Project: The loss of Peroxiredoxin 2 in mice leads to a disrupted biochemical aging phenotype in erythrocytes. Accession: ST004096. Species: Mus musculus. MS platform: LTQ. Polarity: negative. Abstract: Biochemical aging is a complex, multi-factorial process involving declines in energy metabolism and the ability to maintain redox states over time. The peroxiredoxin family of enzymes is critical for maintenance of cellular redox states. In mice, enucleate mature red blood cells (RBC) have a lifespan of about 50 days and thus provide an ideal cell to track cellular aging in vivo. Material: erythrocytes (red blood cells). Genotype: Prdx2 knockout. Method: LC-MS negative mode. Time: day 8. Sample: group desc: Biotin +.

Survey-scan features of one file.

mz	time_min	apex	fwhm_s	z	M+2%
294.3	6.04	5.2e3	3	-	-
666.6	6.04	5.1e3	13	-	-
597.7	6.04	4.5e3	6	-	-
390.9	6.04	3.8e3	6	-	-
605.6	6.04	3.2e3	2	-	-
389.5	6.04	3.1e3	3	-	-
467.7	6.04	2.9e3	4	-	-
844.2	6.05	1.1e4	10	-	-
645.7	6.05	1.0e4	11	-	-
357.3	6.05	1.0e4	2	-	-
602.6	6.05	7.9e3	4	-	-
442.4	6.05	6.7e3	4	-	-
692.3	6.05	5.4e3	5	-	-
709.4	6.05	5.3e3	3	-	-
369.4	6.05	5.0e3	8	-	-
383.5	6.05	4.6e3	3	-	-
901.2	6.05	3.5e3	3	-	-
908.0	6.05	1.0e4	8	1	-
836.0	6.05	1.0e4	4	-	-
409.3	6.05	9.7e3	6	-	-
392.5	6.05	9.6e3	9	-	-
386.5	6.05	6.6e3	8	-	-
453.4	6.05	6.3e3	4	-	-
582.4	6.05	5.7e3	4	-	-
394.5	6.05	4.5e3	4	-	-
456.3	6.05	4.2e3	5	-	-
278.3	6.06	1.3e4	3	-	-
303.3	6.06	1.2e4	11	-	-
871.3	6.06	1.1e4	9	-	-
877.6	6.06	1.1e4	2	-	-
264.3	6.06	9.4e3	11	-	-
695.2	6.06	7.7e3	5	-	-
610.7	6.06	7.4e3	8	-	-
358.7	6.06	6.8e3	3	-	-
371.1	6.06	6.5e3	11	-	-
707.8	6.06	6.3e3	2	-	-
262.3	6.06	6.0e3	6	-	-
342.4	6.06	5.8e3	5	-	-
160.2	6.06	5.5e3	30	-	-
292.4	6.06	4.5e3	5	-	-
768.5	6.06	3.4e3	5	-	-
623.7	6.06	3.4e3	7	-	-
234.2	6.06	3.1e3	7	-	-
500.6	6.06	2.9e3	2	-	-
726.7	6.06	2.3e3	2	-	-
187.2	6.07	1.4e4	12	-	-
618.6	6.07	1.2e4	5	-	-
261.3	6.07	1.1e4	2	-	-
720.6	6.07	9.1e3	8	-	-
460.5	6.07	7.6e3	16	-	-
889.3	6.07	7.1e3	6	-	-
793.8	6.07	6.9e3	6	-	-
479.5	6.07	6.3e3	11	-	-
427.4	6.07	6.1e3	8	-	-
452.3	6.07	5.5e3	6	-	-
679.8	6.07	4.9e3	2	-	-
370.3	6.07	3.6e3	5	-	-
638.2	6.07	3.0e3	2	-	-
721.8	6.07	9.8e3	7	-	-
423.4	6.07	8.5e3	3	-	-
442.7	6.07	6.0e3	4	-	-
324.4	6.07	4.8e3	3	-	-
640.6	6.07	4.2e3	3	-	-
217.3	6.07	3.2e3	3	-	-
910.2	6.07	2.6e3	5	-	-
883.3	6.08	9.3e3	4	-	-
258.4	6.08	8.5e3	7	-	-
391.5	6.08	8.2e3	3	-	-
781.2	6.08	8.0e3	11	-	-
903.6	6.08	7.5e3	7	-	-
867.2	6.08	7.4e3	11	-	-
352.4	6.08	6.9e3	5	-	-
429.3	6.08	6.4e3	19	-	-
498.2	6.08	5.5e3	3	-	-
236.3	6.08	5.0e3	7	-	-
524.6	6.08	4.4e3	4	-	-
440.5	6.08	3.1e3	4	-	-
764.5	6.09	1.1e4	2	-	-
353.3	6.09	9.9e3	14	-	-
595.9	6.09	8.2e3	4	-	-
357.9	6.09	5.8e3	8	-	-
426.7	6.09	5.3e3	11	-	-
752.6	6.09	4.7e3	9	-	-
441.9	6.09	4.2e3	3	-	-
582.2	6.09	3.7e3	5	-	-
696.7	6.09	3.7e3	4	-	-
890.2	6.09	3.3e3	6	-	-
838.5	6.09	3.1e3	6	-	-
232.1	6.10	1.2e4	2	-	-
506.9	6.10	9.9e3	6	-	-
413.4	6.10	7.1e3	3	-	-
777.8	6.10	6.7e3	5	-	-
843.5	6.10	5.5e3	2	-	-
677.5	6.10	5.3e3	6	-	-
772.8	6.10	5.0e3	4	-	-
908.9	6.10	4.9e3	2	-	-
482.6	6.10	4.9e3	4	-	-
639.6	6.10	4.8e3	8	-	-
824.3	6.10	4.5e3	13	-	-
794.3	6.10	4.4e3	3	-	-
829.8	6.10	4.1e3	5	-	-
740.6	6.10	3.0e3	4	-	-
494.5	6.10	2.9e3	5	-	-
396.7	6.10	1.1e4	5	-	-
210.1	6.10	1.0e4	18	-	-
692.6	6.10	8.0e3	6	-	-
894.2	6.10	6.6e3	5	-	-
691.4	6.10	6.1e3	17	-	-
393.6	6.10	6.1e3	4	-	-
849.4	6.10	5.9e3	11	-	-
421.6	6.10	5.8e3	4	-	-
302.4	6.10	5.8e3	9	-	-
203.1	6.10	5.6e3	8	-	-
412.4	6.10	5.2e3	4	-	-
275.1	6.10	5.2e3	5	-	-
217.1	6.10	5.0e3	15	-	-
688.5	6.10	4.9e3	9	-	-
224.3	6.10	4.8e3	6	-	-
467.2	6.10	4.5e3	3	-	-
674.8	6.10	4.2e3	4	1	-
490.8	6.10	3.4e3	3	-	-
352.7	6.11	1.0e4	7	-	-
881.3	6.11	9.4e3	7	-	-
505.3	6.11	8.4e3	10	-	-
274.2	6.11	4.7e3	10	-	-
378.2	6.11	3.5e3	5	-	-
110.2	6.11	1.8e3	4	-	-
886.2	6.12	1.4e4	10	-	-
505.8	6.12	8.6e3	14	-	-
636.6	6.12	7.4e3	6	-	-
443.1	6.12	6.5e3	5	-	-
235.2	6.12	5.5e3	10	-	-
687.6	6.12	5.2e3	3	-	-
694.5	6.12	4.7e3	5	-	-
441.2	6.12	4.6e3	5	-	-
565.5	6.12	3.1e3	2	-	-
153.2	6.12	1.1e4	25	-	-
117.1	6.12	9.8e3	16	-	-
393.0	6.12	8.0e3	4	-	-
709.4	6.12	7.5e3	2	1	-
276.4	6.12	7.3e3	11	-	-
419.3	6.12	7.2e3	3	-	-
779.6	6.12	6.6e3	4	-	-
355.2	6.12	5.7e3	7	-	-
902.8	6.12	5.6e3	10	-	-
387.0	6.12	5.1e3	5	-	-
816.8	6.12	4.5e3	3	-	-
492.5	6.12	3.4e3	4	-	-
857.4	6.13	1.0e4	3	-	-
354.7	6.13	9.5e3	8	-	-
519.6	6.13	7.3e3	5	-	-
793.5	6.13	6.6e3	5	-	-
204.2	6.13	6.0e3	3	-	-
732.5	6.13	5.9e3	13	-	-
689.0	6.13	5.0e3	6	-	-
216.3	6.13	4.6e3	7	-	-
679.7	6.13	3.9e3	6	-	-
567.6	6.13	3.2e3	3	-	-
588.7	6.13	2.5e3	4	-	-
197.2	6.14	8.9e3	9	-	-
373.7	6.14	8.3e3	4	-	-
721.0	6.14	7.2e3	3	-	-
690.5	6.14	6.7e3	3	-	-
807.2	6.14	6.6e3	5	-	-
777.5	6.14	6.1e3	3	-	-
679.1	6.14	6.0e3	5	-	-
805.6	6.14	5.9e3	6	-	-
363.5	6.14	5.9e3	8	-	-
433.5	6.14	5.3e3	5	-	-
294.2	6.14	4.9e3	4	-	-
478.3	6.14	4.8e3	3	-	-
734.9	6.14	4.6e3	2	-	-
841.3	6.14	3.8e3	4	-	-
929.8	6.14	3.5e3	6	-	-
742.4	6.14	3.0e3	2	-	-
412.9	6.14	6.9e3	3	-	-
803.5	6.14	6.8e3	9	-	-
766.5	6.14	6.3e3	2	-	-
238.2	6.14	5.6e3	7	-	-
395.3	6.14	5.2e3	6	-	-
444.2	6.14	5.0e3	3	-	-
456.8	6.14	4.7e3	5	-	-
680.3	6.14	4.7e3	7	-	-
424.3	6.14	3.4e3	6	-	-
915.7	6.14	3.1e3	3	-	-
537.6	6.14	2.1e3	3	-	-
887.0	6.15	1.2e4	4	1	-
879.6	6.15	1.2e4	5	-	-
372.2	6.15	1.0e4	9	-	-
661.8	6.15	8.8e3	8	-	-
592.7	6.15	6.1e3	4	1	-
676.9	6.15	5.9e3	2	1	-
775.6	6.15	5.7e3	20	-	-
439.4	6.15	5.5e3	9	-	-
705.1	6.15	5.2e3	3	-	-
247.2	6.15	4.7e3	10	-	-
394.1	6.15	4.2e3	5	-	-
273.2	6.15	3.8e3	8	-	-
298.4	6.16	1.2e4	2	-	-
849.2	6.16	8.9e3	4	1	-
111.2	6.16	7.1e3	4	-	-
114.2	6.16	7.1e3	8	-	-
438.4	6.16	6.8e3	5	-	-
680.7	6.16	6.8e3	4	-	-
608.7	6.16	5.8e3	8	-	-
520.6	6.16	5.4e3	7	-	-
374.8	6.16	5.2e3	6	-	-
644.7	6.16	4.7e3	2	-	-
708.6	6.16	4.5e3	3	-	-
707.0	6.16	7.8e3	9	-	-
300.4	6.16	6.8e3	6	-	-
176.1	6.16	6.7e3	24	-	-
843.8	6.16	6.7e3	3	-	-
740.7	6.16	6.6e3	2	-	-
528.9	6.16	5.4e3	4	-	-
733.8	6.16	4.4e3	8	-	-
342.4	6.16	4.3e3	4	-	-
350.5	6.16	3.4e3	7	-	-
402.1	6.16	2.8e3	4	-	-
324.2	6.16	2.8e3	3	-	-
526.1	6.17	1.1e4	3	-	-
562.7	6.17	7.6e3	3	-	-
610.8	6.17	7.5e3	8	1	-
442.4	6.17	6.1e3	4	-	-
222.2	6.17	5.9e3	7	-	-
461.4	6.17	5.2e3	9	-	-
156.3	6.17	4.6e3	11	-	-
549.0	6.17	4.4e3	3	-	-
356.2	6.17	4.4e3	4	-	-
534.3	6.17	4.3e3	3	-	-
395.6	6.17	4.3e3	7	-	-
903.2	6.17	3.8e3	3	-	-
706.4	6.17	3.6e3	4	-	-
916.5	6.17	3.2e3	4	-	-
538.3	6.17	2.8e3	5	-	-
392.7	6.18	7.6e3	3	-	-
552.7	6.18	6.9e3	6	-	-
784.5	6.18	6.6e3	4	-	-
423.4	6.18	5.9e3	7	-	-
707.5	6.18	5.7e3	7	-	-
416.4	6.18	5.6e3	5	-	-
637.7	6.18	4.8e3	11	-	-
329.4	6.18	1.3e4	18	-	-
868.1	6.18	1.0e4	12	-	-
802.4	6.18	9.8e3	3	-	-
880.3	6.18	8.8e3	4	-	-
398.4	6.18	8.5e3	4	-	-
382.6	6.18	8.2e3	3	-	-
188.2	6.18	7.2e3	15	-	-
401.0	6.18	6.6e3	2	-	-
142.2	6.18	6.3e3	18	-	-
425.4	6.18	5.6e3	10	-	-
387.1	6.18	5.5e3	5	-	-
610.3	6.18	5.1e3	3	-	-
521.7	6.18	4.5e3	5	-	-
695.7	6.18	4.5e3	4	-	-
437.4	6.18	4.4e3	6	-	-
596.5	6.18	3.9e3	6	-	-
489.0	6.18	3.5e3	4	-	-
462.5	6.18	3.4e3	3	-	-
640.8	6.18	3.1e3	3	-	-
506.7	6.19	1.4e4	2	-	-
209.1	6.19	1.0e4	6	-	-
374.4	6.19	8.8e3	6	-	-
901.4	6.19	7.5e3	5	-	-
288.1	6.19	5.8e3	2	-	-
902.7	6.19	5.7e3	4	-	-
384.7	6.19	4.5e3	4	-	-
743.5	6.19	3.8e3	4	-	-
866.7	6.20	1.1e4	3	-	-
267.3	6.20	9.1e3	6	-	-
804.5	6.20	7.4e3	6	-	-
805.6	6.20	7.1e3	7	-	-
622.9	6.20	7.0e3	2	1	-
822.3	6.20	6.7e3	14	-	-
691.7	6.20	5.3e3	3	-	-
291.3	6.20	4.9e3	20	-	-
772.6	6.20	4.2e3	6	-	-
304.3	6.20	3.8e3	12	-	-
716.5	6.20	3.6e3	2	-	-
796.6	6.20	3.2e3	5	-	-
701.6	6.20	3.2e3	3	-	-
566.6	6.20	2.4e3	5	-	-
699.6	6.20	1.6e3	4	-	-
659.6	6.21	1.2e4	20	-	-
391.2	6.21	5.8e3	6	-	-
427.4	6.21	5.5e3	10	-	-
709.2	6.21	4.9e3	4	-	-
611.2	6.21	4.3e3	5	-	-
627.2	6.21	4.3e3	9	-	-
651.7	6.21	4.1e3	3	-	-
469.5	6.21	3.6e3	5	-	-
287.3	6.21	3.5e3	14	-	-
435.4	6.21	3.1e3	7	-	-
337.6	6.21	2.3e3	3	-	-
356.6	6.21	9.3e3	3	-	-
382.3	6.21	4.9e3	6	-	-
386.5	6.21	4.8e3	5	-	-
430.2	6.21	4.7e3	2	-	-
628.2	6.21	4.6e3	3	-	-
218.2	6.21	4.2e3	3	-	-
294.4	6.21	3.7e3	5	-	-
895.2	6.21	3.5e3	7	-	-
266.2	6.21	3.0e3	7	-	-
522.8	6.21	2.2e3	3	-	-
464.3	6.22	1.1e4	5	-	-
126.1	6.22	6.5e3	5	-	-
226.2	6.22	6.0e3	2	-	-
720.5	6.22	4.8e3	5	-	-
702.6	6.22	4.8e3	3	-	-
823.2	6.22	4.4e3	4	-	-
638.8	6.22	3.9e3	3	-	-
432.4	6.22	3.6e3	4	-	-
589.7	6.22	2.9e3	4	-	-
385.5	6.22	2.9e3	4	-	-
260.1	6.22	2.6e3	3	-	-
751.5	6.23	7.9e3	2	-	-
809.3	6.23	6.2e3	6	-	-
376.4	6.23	5.3e3	5	-	-
878.6	6.23	5.2e3	10	-	-
414.6	6.23	4.5e3	6	-	-
711.5	6.23	3.6e3	3	-	-
415.3	6.23	8.8e3	14	-	-
258.5	6.23	6.1e3	3	-	-
363.2	6.23	5.8e3	3	-	-
310.3	6.23	5.8e3	3	-	-
421.3	6.23	5.7e3	2	-	-
749.9	6.23	5.3e3	6	-	-
780.1	6.23	5.1e3	5	-	-
809.7	6.23	4.9e3	4	-	-
758.4	6.23	4.6e3	4	-	-
794.4	6.23	4.1e3	5	-	-
463.6	6.24	5.4e3	3	-	-
735.3	6.24	4.4e3	3	-	-
787.3	6.24	3.2e3	3	-	-
263.3	6.24	3.2e3	7	-	-
373.6	6.24	8.6e3	5	-	-
326.9	6.24	6.3e3	3	-	-
636.6	6.24	5.7e3	3	-	-
343.8	6.24	5.3e3	3	-	-
507.6	6.24	5.2e3	7	1	-
375.3	6.24	4.5e3	3	-	-
358.0	6.24	3.2e3	6	-	-
624.5	6.24	3.0e3	3	-	-
455.2	6.24	2.8e3	3	-	-
584.5	6.24	2.6e3	7	-	-
871.1	6.25	1.2e4	12	-	-
719.7	6.25	1.1e4	2	-	-
588.6	6.25	9.7e3	3	-	-
461.4	6.25	5.5e3	4	-	-
777.6	6.25	4.3e3	6	-	-
863.3	6.25	3.0e3	4	-	-
812.6	6.25	2.5e3	9	-	-
673.9	6.25	1.9e3	3	-	-
736.4	6.26	5.0e3	3	-	-
413.5	6.26	4.8e3	4	-	-
708.7	6.26	4.4e3	3	-	-
742.6	6.26	4.1e3	3	-	-
444.1	6.26	3.2e3	5	-	-
290.2	6.26	3.2e3	4	-	-
590.6	6.26	2.5e3	2	-	-
640.9	6.26	2.3e3	3	-	-
583.3	6.26	2.3e3	3	-	-
466.3	6.26	2.1e3	3	-	-
749.4	6.26	1.9e3	4	-	-
631.5	6.26	1.9e3	4	-	-
898.1	6.26	1.9e3	2	-	-
401.2	6.27	4.9e3	4	-	-
867.3	6.27	4.5e3	3	-	-
433.2	6.27	4.1e3	6	-	-
696.5	6.27	4.1e3	5	-	-
380.6	6.27	4.0e3	3	-	-
534.5	6.27	3.5e3	2	-	-
389.1	6.27	3.5e3	3	-	-
765.6	6.27	3.4e3	5	-	-
863.8	6.27	3.3e3	3	-	-
680.8	6.27	2.7e3	3	-	-
491.0	6.27	2.5e3	5	-	-
795.3	6.27	2.1e3	4	-	-
701.5	6.27	1.5e3	4	-	-
901.8	6.27	8.3e3	5	-	-
425.3	6.27	8.2e3	3	-	-
793.5	6.27	6.8e3	5	-	-
809.6	6.27	6.7e3	3	-	-
442.9	6.27	5.9e3	4	-	-
394.6	6.27	5.2e3	7	-	-
344.1	6.27	3.9e3	3	-	-
908.1	6.27	3.6e3	5	1	-
704.7	6.27	2.9e3	3	-	-
905.9	6.27	2.5e3	3	-	-
262.3	6.27	2.4e3	4	-	-
596.5	6.27	1.8e3	2	-	-
388.4	6.27	1.5e3	4	-	-
845.3	6.28	1.1e4	7	-	-
808.4	6.28	7.1e3	5	-	-
816.4	6.28	4.1e3	3	-	-
441.5	6.28	3.7e3	6	-	-
458.9	6.28	2.8e3	2	-	-
475.6	6.28	2.3e3	4	-	-
421.5	6.28	1.8e3	4	-	-
